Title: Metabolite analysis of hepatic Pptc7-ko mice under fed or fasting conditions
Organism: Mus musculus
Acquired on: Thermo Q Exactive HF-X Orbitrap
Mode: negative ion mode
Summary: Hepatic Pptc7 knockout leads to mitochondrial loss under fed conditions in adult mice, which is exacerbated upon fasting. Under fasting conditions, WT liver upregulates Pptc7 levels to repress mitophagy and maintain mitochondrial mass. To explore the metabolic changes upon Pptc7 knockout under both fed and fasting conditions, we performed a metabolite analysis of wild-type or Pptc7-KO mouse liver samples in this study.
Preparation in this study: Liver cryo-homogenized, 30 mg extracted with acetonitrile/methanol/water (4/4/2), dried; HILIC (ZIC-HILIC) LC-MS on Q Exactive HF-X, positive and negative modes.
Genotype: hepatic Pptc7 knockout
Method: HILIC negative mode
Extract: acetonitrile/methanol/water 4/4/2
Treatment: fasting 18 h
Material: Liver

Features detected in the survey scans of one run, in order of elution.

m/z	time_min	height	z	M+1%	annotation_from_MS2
73.0284	2.24	5.8e6	-	-
292.8913	2.24	5.1e7	-	-
255.2326	2.24	2.4e7	1	18
370.8684	2.24	1.5e7	1	24
311.9013	2.24	1.2e7	-	-
293.8908	2.24	1.0e7	-	-
99.0077	2.24	6.4e6	1	6
232.9243	2.25	1.2e8	-	-
310.9018	2.25	6.1e7	-	-
292.9456	2.25	2.2e7	-	-
233.9237	2.25	1.8e7	1	10
404.0332	2.25	1.3e7	1	18
234.9212	2.25	1.2e7	-	-
312.8983	2.25	8.7e6	-	-
172.9571	2.26	4.8e7	-	-
154.9465	2.26	1.0e7	-	-
434.8609	2.26	7.8e6	1	29
374.8941	2.31	5.8e6	-	-
232.9785	2.33	7.4e6	-	-
134.0462	2.41	8.1e7	1	6
326.1103	2.41	3.6e7	1	12
314.9276	2.41	9.7e6	-	-
195.0867	2.41	8.1e6	1	8
266.0892	2.42	1.1e7	1	11
208.0643	2.44	5.8e6	1	9
329.0848	2.50	1.1e7	1	10
302.0659	2.55	7.1e6	-	-
117.0547	2.63	4.9e7	-	-	C5H9O3-
122.9747	2.63	2.6e7	-	-	C2H3O4S-
163.0174	2.75	6.4e6	-	-	C4H7N2O3S-
75.0077	2.78	7.5e6	-	-
103.0026	2.83	5.9e6	-	-
512.2685	2.98	1.4e8	1	30
254.9813	3.11	1.1e7	1	8	C6H7O9S-
135.0302	3.21	1.1e8	1	6	C5H3N4O-
379.1004	3.21	6.2e6	1	15
243.0619	3.31	7.7e7	1	10
306.0577	3.31	3.3e7	1	10
325.0650	3.31	7.0e6	-	-
303.0831	3.31	6.1e6	1	12
87.0077	3.42	1.5e7	-	-
140.9854	3.68	8.3e6	1	3
151.0252	4.08	1.7e8	1	6
325.0412	4.10	5.7e6	1	10
94.9797	4.38	6.2e6	-	-
514.2843	4.41	5.8e7	1	29
188.0169	4.47	1.0e7	-	-
104.0423	4.53	1.1e7	-	-
103.0390	4.64	2.3e8	-	-
229.0689	4.70	1.0e7	-	-
185.0424	4.70	1.0e7	-	-	C6H10NaO5-
80.9157	4.78	6.6e7	-	-
78.9178	4.78	5.8e7	-	-
270.9457	4.81	1.1e7	1	7
142.9976	4.82	2.0e7	1	6	C5H3O5-
295.0667	4.82	7.9e6	-	-
173.0083	4.89	9.6e6	-	-
129.0183	4.98	6.0e6	-	-	C5H5O4-
166.0171	5.27	1.7e8	-	-	C4H8NO4S-
168.0128	5.27	7.6e6	1	6
223.0818	5.30	1.7e7	-	-	C8H15O7-
167.0203	5.36	7.6e6	1	19
514.2842	6.02	6.1e7	1	29
788.5238	6.29	1.4e7	1	52	PE 40:7, C45H76NO8P [M-H]-
790.5387	6.43	1.2e7	1	49	PE 40:6, C45H78NO8P [M-H]-
765.5264	6.43	7.4e6	-	-
766.5393	6.47	2.7e7	1	46
764.5216	6.47	1.8e7	-	-
762.5085	6.54	6.4e7	1	47	PE 38:6, C43H74NO8P [M-H]-
738.5082	6.64	2.1e7	1	45	PE 36:4, C41H74NO8P [M-H]-
740.5234	6.73	1.8e7	1	44	PE 36:3, C41H76NO8P [M-H]-
742.5387	6.73	1.2e7	-	-
714.5080	6.83	2.4e7	1	40	PE 34:2, C39H74NO8P [M-H]-
143.9904	6.83	1.0e7	-	-
146.9650	6.87	6.3e7	-	-
155.0008	6.94	5.8e7	1	2
254.0150	6.96	4.4e7	1	7
267.0732	6.96	1.2e7	1	10
232.9785	6.96	6.8e6	-	-
154.9464	6.97	8.8e6	-	-
172.9571	6.97	4.3e7	-	-
885.5502	7.01	1.3e8	1	52
883.5340	7.01	1.1e7	1	54	PI 38:5, C47H81O13P [M-H]-
892.6064	7.01	5.6e6	1	56
868.6063	7.05	8.8e6	1	52
196.0278	7.05	8.0e6	-	-	C5H10NO5S-
864.5761	7.06	3.1e7	1	53
857.5186	7.06	1.1e7	1	51
142.9976	7.07	2.1e7	-	-	C5H3O5-
840.5761	7.08	2.8e7	1	49
842.5898	7.08	1.3e7	-	-
816.5767	7.11	7.3e7	1	48	C42H80NO8P [M+CH3COO]-
844.6064	7.11	1.3e7	1	53	C46H87NO10P-
742.5391	7.11	9.9e6	1	49
814.5605	7.11	7.0e6	1	46
843.5937	7.11	5.8e6	-	-
236.0043	7.13	1.7e7	1	7	C6H6NO9-
267.0732	7.17	2.0e7	1	10
232.9242	7.18	1.7e7	-	-
254.0150	7.19	3.9e7	1	6
146.9649	7.23	7.2e7	-	-
892.6063	7.32	7.2e6	1	49
890.5911	7.32	6.0e6	1	60
868.6063	7.34	9.3e6	1	52
864.5761	7.35	3.4e7	1	54
840.5760	7.38	1.9e7	1	50
152.0013	7.38	1.8e7	1	3	C3H6NO4S-
235.9732	7.39	1.1e7	1	6
124.9904	7.40	6.0e7	1	2
842.5899	7.40	9.1e6	1	50
844.6064	7.40	8.4e6	1	47
151.0602	7.42	8.0e6	1	6
816.5766	7.43	4.7e7	1	48	C42H80NO8P [M+CH3COO]-
144.0656	7.43	7.5e6	1	7	C6H10NO3-
253.0310	7.50	6.9e6	1	7
141.0160	7.53	1.5e8	1	5
146.9650	7.53	8.2e7	-	-
254.0150	7.53	2.3e7	1	7
217.0025	7.53	2.2e7	1	7	C4H9O8S-
236.0044	7.53	1.9e7	1	7	C6H6NO9-
201.0248	7.53	1.1e7	1	11
156.9899	7.53	8.0e6	1	5
223.0195	7.53	5.8e6	1	7
188.0169	7.66	1.3e7	1	4
185.0424	7.67	3.1e7	1	7
229.0689	7.67	1.8e7	1	8	C8H14NaO6-
103.0390	7.69	3.9e8	1	4
281.2483	7.74	2.5e7	1	18
279.2327	7.76	2.0e7	1	18
253.2170	7.79	9.4e6	1	17
89.0078	7.79	6.5e6	-	-
89.0395	7.79	5.8e6	-	-
89.0234	7.81	1.3e9	1	4
221.0118	7.81	7.4e7	1	6
201.0374	7.81	4.3e7	1	6
171.0267	7.81	3.0e7	1	6
187.0412	7.81	9.6e6	1	8
174.0012	7.82	1.6e7	-	-
225.1855	7.82	1.0e7	1	16
227.2012	7.84	9.8e6	1	16
88.9689	7.85	1.2e7	-	-
223.1698	7.85	5.7e6	1	13
452.2780	7.88	5.7e6	1	21	LPE 16:0, C21H44NO7P [M-H]-
157.0358	7.89	3.4e7	1	4
554.3462	7.91	1.8e7	1	28
201.0249	7.94	1.1e7	1	10
190.8586	7.96	1.1e7	-	-
192.8557	7.96	6.8e6	-	-
163.8394	7.97	1.8e7	-	-
165.8365	7.97	1.8e7	-	-
255.8218	7.97	1.4e7	-	-
257.8188	7.97	1.3e7	-	-
209.9485	7.98	3.0e8	1	12
197.8073	7.98	1.1e7	-	-
195.8102	7.98	8.9e6	-	-
182.9293	7.99	1.3e8	1	12
226.9959	7.99	7.2e7	1	6
155.9102	7.99	2.9e7	-	-
134.8937	7.99	2.7e7	-	-
157.9074	7.99	2.3e7	-	-
160.8411	8.00	2.3e7	1	2
164.8354	8.00	5.6e6	-	-
92.9270	8.04	1.8e7	-	-
94.9240	8.05	1.2e7	-	-
128.0343	8.06	2.6e7	1	6
208.9340	8.07	2.6e7	-	-
134.8643	8.07	1.3e7	-	-
210.9310	8.07	1.1e7	-	-
156.9113	8.07	6.5e6	-	-
132.8668	8.07	1.3e7	-	-
209.9484	8.08	4.5e7	1	12
134.8936	8.08	3.8e7	-	-
136.8907	8.08	1.2e7	-	-
82.9531	8.08	1.0e7	-	-
112.9870	8.08	8.9e6	1	4
116.9714	8.08	7.7e6	-	-
129.0183	8.08	7.5e6	1	7
130.9563	8.08	7.4e6	-	-
226.9959	8.09	1.1e8	1	7
218.1028	8.09	7.4e7	1	10	pantothenic acid, C9H17NO5 [M-H]-
142.9976	8.09	5.1e7	1	5	C5H3O5-
208.9852	8.09	2.5e7	-	-	C6H6ClO6-
82.9530	8.09	1.3e7	-	-
173.0083	8.09	1.1e7	1	7	C6H5O6-
99.0077	8.09	9.5e6	1	4
210.9823	8.09	8.3e6	1	7
582.3775	8.09	8.0e6	1	28
111.0077	8.09	7.6e6	1	5
254.0797	8.09	6.5e6	-	-
578.3461	8.11	7.3e6	1	30
554.3462	8.14	5.8e7	1	29
254.0150	8.14	2.7e7	1	7
480.3092	8.14	1.9e7	1	24
164.0708	8.19	3.9e7	1	10	C9H11NO2 [M-H]-
189.0397	8.19	6.1e6	1	7	C7H9O6-
236.0043	8.23	1.4e7	1	6	C6H6NO9-
212.0898	8.37	1.2e7	1	9
130.0863	8.38	2.1e8	1	7
203.0819	8.52	1.6e7	1	12	Tryptophan, C11H12N2O2 [M-H]-
212.0898	8.58	5.8e6	1	9
146.9649	8.72	9.6e7	-	-
148.0427	8.86	7.9e6	1	5
139.9836	9.00	1.5e7	-	-	C2H6NO2S2-
156.9899	9.03	7.5e6	-	-
141.0160	9.04	1.8e8	1	4
217.0025	9.14	4.6e7	1	7
201.0248	9.14	2.1e7	1	11
238.0928	9.18	6.1e6	-	-	C8H16NO7-
116.0706	9.23	1.2e8	1	6
176.0920	9.24	1.2e7	1	8	C7H14NO4-
215.0322	9.26	3.7e7	1	7
146.0449	9.26	1.8e7	1	6
71.0127	9.28	6.1e6	-	-
242.0513	9.29	4.2e7	1	7
239.0768	9.29	9.4e6	1	9	C8H15O8-
179.0553	9.30	1.7e7	1	7
113.0234	9.30	1.1e7	1	6
128.0343	9.30	1.0e7	1	6	C5H6NO3-
161.0446	9.30	5.6e6	-	-
119.0339	9.33	2.9e7	-	-
180.0658	9.39	1.5e7	1	10	Tyrosine, C9H11NO3 [M-H]-
185.0212	9.40	8.1e6	1	4	C4H10O6P-
187.0717	9.47	3.4e7	1	7	Aceglutamide, C7H12N2O4 [M-H]-
167.0202	9.58	8.2e6	1	5	C5H3N4O3-
216.0984	9.58	1.7e7	1	9	Acetylcitrulline, C8H15N3O4 [M-H]-
146.9650	9.65	6.1e7	1	0
254.0150	9.78	5.0e7	1	7
114.0550	9.78	3.8e7	1	5
236.0043	9.78	2.0e7	1	6
181.0280	9.78	1.5e7	1	4
226.9959	9.78	9.0e6	1	6
135.0289	9.79	2.2e7	1	5	C4H7O5-
514.6725	9.80	3.1e7	2	42
525.6641	9.80	5.9e6	2	51
513.6649	9.80	2.8e7	2	50
501.6649	9.81	1.3e7	2	47
175.0240	9.82	6.5e8	1	7	C6H7O6-
87.0077	9.82	2.4e7	1	3
115.0026	9.82	1.4e7	-	-
238.0200	9.82	1.3e7	1	8
102.0550	9.83	4.9e7	1	4
500.6572	9.83	9.3e6	2	44
499.6493	9.85	5.8e6	2	44
487.6493	9.86	6.9e6	2	39
486.6416	9.87	1.2e7	2	42
166.0284	9.89	9.2e6	1	3
485.6337	9.89	5.8e6	2	40
245.0428	9.95	6.3e6	1	8	C6H14O8P-
195.0503	9.97	1.6e8	1	7
235.9531	9.97	1.3e7	-	-
313.9307	9.97	9.6e6	-	-
280.0283	9.97	7.2e6	1	6
116.9275	9.97	6.7e6	-	-
784.1499	9.97	5.8e6	1	35
146.9650	10.01	3.2e7	-	-
172.9571	10.01	2.4e7	-	-
232.9242	10.01	8.8e6	-	-
271.0038	10.11	1.4e7	-	-
124.0064	10.12	2.4e9	1	2
249.0217	10.12	2.4e8	1	3
79.9563	10.12	7.9e7	-	-
499.0511	10.12	3.2e7	1	13
125.0057	10.12	2.0e7	-	-
624.0659	10.12	9.7e6	1	22
749.0808	10.12	8.3e6	1	22
125.0033	10.12	8.1e6	-	-
874.0951	10.12	5.9e6	1	28
452.1375	10.15	7.2e6	1	18
111.9461	10.15	6.2e6	-	-
330.1303	10.15	1.1e7	1	12
348.0868	10.16	4.4e7	1	13
166.0170	10.18	4.0e7	-	-	C4H8NO4S-
572.0800	10.18	2.8e7	1	18
134.8936	10.18	8.4e6	-	-
286.0600	10.20	1.7e8	1	9
383.1140	10.21	1.3e7	1	14	S-adenosylhomocysteine, C14H20N6O5S [M-H]-
116.9275	10.21	7.4e6	-	-
141.0159	10.25	4.9e7	1	4
217.0024	10.25	5.9e6	1	7
146.9650	10.26	2.3e7	-	-
130.0499	10.28	2.6e7	1	5
348.0868	10.28	1.2e7	1	15
161.0446	10.30	6.2e7	1	7	C6H9O5-
195.0503	10.30	4.8e7	1	6	C6H12O7 [M-H]-
175.0240	10.30	9.6e6	1	7
159.0290	10.31	1.6e8	1	7
664.1175	10.31	2.2e7	1	25
115.0390	10.31	1.8e7	1	6
194.9052	10.31	1.2e7	-	-
224.0229	10.31	1.2e7	1	6
258.9549	10.31	7.4e6	1	10
118.0499	10.33	3.2e7	1	4
102.0550	10.37	1.6e7	1	4
146.9650	10.39	3.0e7	1	0
313.9308	10.42	1.5e7	-	-
232.9242	10.42	1.1e7	-	-
235.9531	10.43	1.7e7	-	-
286.0600	10.44	3.2e7	1	8	C8H16NO8S-
324.0933	10.44	8.5e6	1	12	N-Glycolylneuraminic acid, C11H19NO10 [M-H]-
145.0132	10.46	2.6e7	1	6	C5H5O5-
101.0233	10.46	1.2e7	1	6	C4H5O3-
88.0393	10.47	8.0e7	1	3
130.0611	10.47	4.0e7	1	4	C4H8N3O2-
202.0714	10.50	3.3e8	1	9	C8H12NO5-
135.0289	10.50	2.3e7	-	-	C4H7O5-
301.9970	10.50	8.1e6	1	13
160.0606	10.50	5.9e6	1	8
82.9530	10.52	1.6e7	-	-
287.9814	10.53	2.1e7	1	11
102.0550	10.53	1.7e7	1	5
84.9501	10.53	5.9e6	-	-
144.0656	10.54	5.0e7	1	7
382.0745	10.54	6.5e6	1	13
188.0557	10.55	1.3e9	1	8	N-acetyl-dl-glutamic acid, C7H11NO5 [M-H]-
128.0343	10.55	5.9e7	1	5
170.0450	10.55	2.1e7	1	8
146.0449	10.55	8.3e6	1	7
100.0757	10.55	6.7e6	-	-
377.1197	10.55	5.9e6	1	16
403.5553	10.56	2.3e7	2	31
161.0446	10.59	1.3e8	1	6	C6H9O5-
125.0169	10.59	4.4e7	1	5	C5H5N2S-
98.0059	10.59	8.1e6	-	-
228.0807	10.59	7.5e6	1	9
117.0183	10.60	1.9e8	1	5
174.0399	10.60	2.6e7	1	7
73.0284	10.60	1.3e7	1	3
179.0553	10.61	3.1e7	1	7
239.0768	10.61	2.3e7	1	10	C8H15O8-
193.0346	10.61	2.0e7	1	7	C6H9O7-
108.0114	10.62	1.2e8	1	2
288.1199	10.63	4.0e8	1	12
558.0642	10.63	5.2e7	1	18	C15H22N5O14P2-
147.0289	10.64	1.4e8	1	6	C5H7O5-
135.0289	10.64	7.1e7	1	4	Threonic acid, C4H8O5 [M-H]-
129.0183	10.64	1.8e7	1	5
173.0083	10.64	1.2e7	1	7
194.9051	10.64	1.1e7	-	-
152.9853	10.64	9.5e6	1	4
606.0744	10.65	2.8e8	1	20
302.5333	10.65	7.7e7	2	20
79.9562	10.65	1.2e7	-	-
684.0513	10.65	8.4e6	1	25
94.9795	10.65	8.4e6	-	-
232.9242	10.65	7.4e6	-	-
628.0562	10.65	6.3e6	1	27
273.0378	10.65	6.1e6	1	8
145.0498	10.65	6.0e6	1	6
174.0399	10.69	6.0e6	-	-
306.0763	10.70	1.3e9	1	11
272.0887	10.70	3.8e7	1	11	C10H14N3O6-
328.0580	10.70	1.2e7	1	13
156.0292	10.70	9.3e6	1	7
613.1599	10.70	8.4e6	1	29
288.0658	10.71	6.9e6	-	-	C10H14N3O5S-
766.1081	10.71	6.9e6	1	30	C21H35N7O16P3S-
145.0609	10.72	5.0e8	1	6	Glutamine, C5H10N2O3 [M-H]-
382.5501	10.72	3.1e7	2	24
127.0503	10.72	2.4e7	1	7	C5H7N2O2-
128.0343	10.72	1.7e7	1	6	C5H6NO3-
131.0340	10.73	5.1e7	1	6	C5H7O4-
161.0446	10.74	1.5e7	1	7	C6H9O5-
133.0133	10.77	9.7e8	1	5
308.9917	10.77	9.4e6	1	11
115.0026	10.78	6.5e7	1	4
71.0127	10.78	7.5e6	-	-
351.0566	10.82	2.1e7	1	13
131.0453	10.83	1.1e7	1	5
194.9051	10.83	7.0e6	-	-
565.0476	10.84	2.2e8	1	17	Uridine diphosphate glucose, C15H24N2O17P2 [M-H]-
282.0199	10.84	1.1e7	2	20
587.0294	10.84	8.5e6	1	15
74.0236	10.85	1.2e8	1	2
146.0449	10.87	6.0e8	1	6	C5H9NO4 [M-H]-
102.0550	10.87	5.4e7	1	4
128.0343	10.87	4.3e7	1	5
104.0343	10.88	2.7e7	1	4
132.0292	10.90	5.7e7	1	4
88.0393	10.90	6.9e6	1	3
540.0538	10.92	8.5e7	1	17
662.1020	10.92	4.6e7	1	24
346.0554	10.96	1.3e9	1	11
693.1188	10.96	5.6e7	1	25	C20H27N10O14P2-
428.0582	10.96	7.2e6	1	11
332.0304	10.97	6.1e7	2	22
333.0589	10.97	1.9e7	1	10
665.0684	10.97	8.3e6	1	20
406.0222	10.98	8.2e6	1	14
698.1608	10.98	7.5e6	1	26
424.0329	10.99	5.7e7	1	13
351.0974	10.99	3.5e7	1	11
502.0101	11.00	7.6e6	1	19
94.9795	11.01	1.0e7	-	-
154.0613	11.01	8.2e6	1	7	C6H9N3O2 [M-H]-
331.1256	11.01	7.7e6	1	11
235.9530	11.01	6.6e6	-	-
310.9017	11.02	7.6e6	1	17
194.9051	11.03	3.1e7	-	-
232.9242	11.03	2.3e7	-	-
82.9530	11.03	1.8e7	-	-
